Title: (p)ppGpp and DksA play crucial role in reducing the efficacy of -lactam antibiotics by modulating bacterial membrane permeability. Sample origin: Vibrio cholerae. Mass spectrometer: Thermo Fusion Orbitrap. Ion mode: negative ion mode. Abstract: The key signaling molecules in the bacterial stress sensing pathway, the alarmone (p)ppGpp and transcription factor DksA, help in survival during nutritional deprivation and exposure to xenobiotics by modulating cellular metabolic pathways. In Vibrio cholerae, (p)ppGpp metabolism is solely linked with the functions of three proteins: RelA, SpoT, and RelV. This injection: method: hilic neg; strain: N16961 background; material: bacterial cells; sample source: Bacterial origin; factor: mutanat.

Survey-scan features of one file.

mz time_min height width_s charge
151.051 17.16 4.6e3 33 -
98.967 17.19 4.9e4 33 -
262.955 17.19 5.2e3 147 -
123.020 17.19 4.7e3 51 -
101.024 17.22 5.4e4 91 -
143.071 17.22 3.8e4 9 -
176.981 17.22 9.1e3 333 -
270.216 17.22 5.2e3 88 -
492.855 17.22 4.9e3 37 -
272.838 17.22 4.7e3 153 -
75.009 17.25 5.2e4 40 -
392.880 17.25 2.8e4 670 -
199.098 17.25 5.4e3 149 -
98.025 17.28 3.7e4 283 -
187.010 17.28 8.2e3 175 -
312.927 17.28 6.1e3 255 -
396.980 17.28 4.8e3 58 -
274.958 17.28 4.5e3 23 -
116.972 17.31 4.9e4 11 -
326.111 17.34 5.2e3 112 -
96.960 17.37 5.9e3 313 -
124.040 17.40 1.4e4 521 -
314.980 17.40 1.1e4 374 -
510.935 17.40 5.2e3 47 -
163.076 17.40 4.6e3 95 -
143.071 17.43 3.2e4 12 -
74.025 17.46 1.0e4 402 -
105.019 17.49 3.2e4 72 -
428.857 17.49 4.7e3 91 -
144.075 17.52 4.7e3 31 -
116.972 17.55 5.3e4 24 -
192.959 17.55 1.5e4 496 -
420.721 17.58 6.0e3 14 -
290.936 17.58 5.3e3 82 -
388.913 17.60 6.9e3 280 -
254.891 17.63 4.7e3 121 -
98.967 17.66 4.8e4 7 -
150.948 17.66 4.9e3 351 -
171.103 17.72 3.5e4 24 -
310.935 17.72 2.5e4 606 -
114.056 17.75 4.9e3 11 -
394.878 17.78 9.0e3 113 -
336.971 17.78 5.9e3 174 -
136.923 17.78 4.8e3 28 -
129.056 17.81 3.9e4 54 -
113.061 17.81 5.7e3 86 -
132.030 17.81 4.6e3 54 -
143.071 17.84 3.6e4 30 -
338.775 17.86 5.0e3 73 -
115.040 17.89 4.2e4 30 -
221.150 17.89 5.3e3 70 -
98.967 17.92 4.6e4 14 -
130.087 17.92 1.7e4 208 -
185.082 17.92 8.1e3 209 -
566.769 17.92 4.6e3 84 -
468.924 17.92 4.5e3 28 -
468.868 17.95 5.9e3 95 -
134.944 17.98 3.7e4 12 -
220.147 17.98 2.4e4 183 -
116.972 18.01 5.3e4 23 -
98.967 18.01 5.1e4 12 -
103.003 18.01 6.3e3 141 -
558.892 18.01 5.4e3 52 -
75.009 18.04 4.9e4 97 -
129.056 18.07 3.6e4 11 -
588.751 18.07 5.8e3 18 -
640.720 18.07 5.6e3 26 -
184.994 18.10 7.2e3 42 -
172.106 18.10 4.8e3 167 -
470.790 18.10 4.7e3 59 -
336.778 18.13 4.5e3 74 -
352.213 18.16 5.7e3 24 -
492.855 18.16 5.2e3 93 -
116.972 18.21 4.8e4 7 -
410.910 18.21 4.7e3 216 -
98.967 18.24 4.9e4 21 -
254.968 18.24 1.9e4 725 -
117.056 18.24 1.1e4 365 -
510.934 18.27 5.2e3 17 -
338.776 18.27 4.6e3 39 -
248.869 18.30 4.8e3 116 -
174.992 18.36 3.8e4 609 -
506.889 18.39 7.3e3 266 -
202.960 18.44 6.9e3 49 -
143.978 18.47 5.9e3 276 -
534.848 18.47 5.5e3 134 -
272.913 18.47 5.2e3 73 -
132.030 18.47 4.6e3 18 -
72.993 18.50 1.4e4 234 -
482.844 18.53 8.8e3 100 -
176.936 18.53 5.0e3 155 -
158.090 18.53 4.8e3 121 -
115.040 18.56 4.0e4 39 -
378.865 18.59 5.4e3 57 -
111.009 18.59 4.9e3 39 -
372.831 18.59 4.8e3 23 -
98.967 18.62 4.6e4 20 -
446.764 18.62 4.5e3 42 -
131.071 18.65 1.2e4 641 -
312.933 18.65 7.4e3 37 -
406.950 18.65 4.6e3 21 -
296.919 18.71 5.6e3 118 -
141.056 18.71 5.6e3 106 -
624.746 18.71 4.7e3 16 -
670.838 18.74 5.3e3 27 -
128.959 18.77 6.6e3 30 -
127.001 18.80 3.7e4 36 -
566.769 18.80 5.6e3 62 -
129.056 18.83 3.8e4 46 -
87.009 18.83 1.7e4 400 -
352.945 18.83 9.6e3 216 -
102.019 18.86 1.0e4 78 -
93.009 18.86 8.5e3 23 -
194.906 18.86 5.4e3 39 -
306.853 18.86 5.2e3 12 -
140.035 18.86 5.1e3 224 -
438.868 18.86 4.7e3 90 -
98.967 18.89 5.0e4 16 -
115.040 18.89 4.5e4 16 1
116.035 18.89 1.7e4 425 -
145.087 18.89 1.2e4 710 -
91.003 18.89 1.1e4 119 -
171.066 18.89 7.9e3 46 -
157.087 18.92 3.5e4 116 -
105.019 18.92 2.9e4 101 -
137.035 18.92 1.3e4 721 -
123.028 18.92 6.4e3 39 -
130.051 18.92 6.4e3 116 -
87.020 18.92 6.2e3 478 -
158.082 18.92 5.5e3 71 -
135.895 18.92 5.3e3 14 -
173.957 18.92 4.7e3 9 -
127.001 18.95 3.2e4 14 -
386.865 18.95 9.1e3 301 -
173.082 18.95 5.5e3 341 -
148.061 18.98 7.9e3 151 -
112.999 18.98 6.3e3 85 -
648.791 18.98 5.8e3 84 -
328.901 19.01 1.0e4 83 -
211.134 19.01 4.9e3 76 -
129.056 19.04 3.9e4 19 1
143.071 19.04 3.9e4 81 -
167.987 19.04 5.7e3 74 -
221.067 19.04 5.0e3 190 -
101.024 19.07 5.8e4 94 -
100.004 19.07 8.4e3 132 -
145.050 19.07 7.7e3 167 -
115.040 19.10 4.4e4 12 -
183.103 19.10 5.6e3 252 -
236.971 19.10 5.1e3 19 -
135.031 19.10 5.1e3 74 -
215.033 19.10 4.9e3 99 -
486.890 19.13 4.5e3 18 -
98.967 19.15 4.8e4 14 -
114.019 19.15 1.5e4 430 -
159.103 19.15 8.6e3 125 -
127.001 19.18 3.6e4 101 -
227.983 19.18 4.6e3 43 -
115.040 19.21 3.8e4 50 -
98.025 19.21 3.2e4 50 -
180.840 19.21 6.9e3 57 -
330.898 19.21 5.5e3 153 -
604.783 19.21 5.1e3 30 -
221.150 19.21 4.7e3 12 -
85.029 19.21 4.5e3 198 -
558.892 19.21 4.5e3 71 -
157.087 19.27 3.4e4 46 -
212.989 19.27 8.2e3 99 -
338.893 19.27 6.6e3 183 -
270.208 19.27 5.5e3 16 -
156.005 19.27 5.0e3 99 -
156.067 19.27 4.6e3 41 -
116.972 19.30 5.2e4 23 -
664.765 19.30 4.6e3 12 -
112.040 19.33 6.3e3 57 -
225.169 19.33 5.5e3 32 -
208.994 19.33 4.9e3 95 -
306.853 19.33 4.7e3 34 -
265.148 19.36 5.8e4 12 1
158.912 19.36 2.9e4 85 -
167.877 19.36 2.0e4 790 -
264.961 19.36 1.5e4 303 -
228.005 19.36 1.4e4 283 -
295.228 19.36 7.3e3 12 -
221.067 19.36 5.5e3 12 -
72.009 19.36 5.1e3 64 -
141.030 19.36 4.7e3 90 -
83.025 19.39 3.5e4 34 -
309.175 19.39 1.2e4 11 -
84.009 19.39 1.2e4 41 -
113.035 19.39 8.7e3 44 -
353.201 19.39 7.5e3 9 -
421.227 19.39 7.1e3 9 -
312.927 19.39 5.0e3 21 -
468.868 19.39 4.7e3 37 -
297.244 19.42 1.7e4 20 -
409.146 19.42 1.5e4 9 -
125.035 19.42 1.2e4 73 -
299.259 19.42 9.1e3 16 -
119.025 19.42 7.1e3 115 -
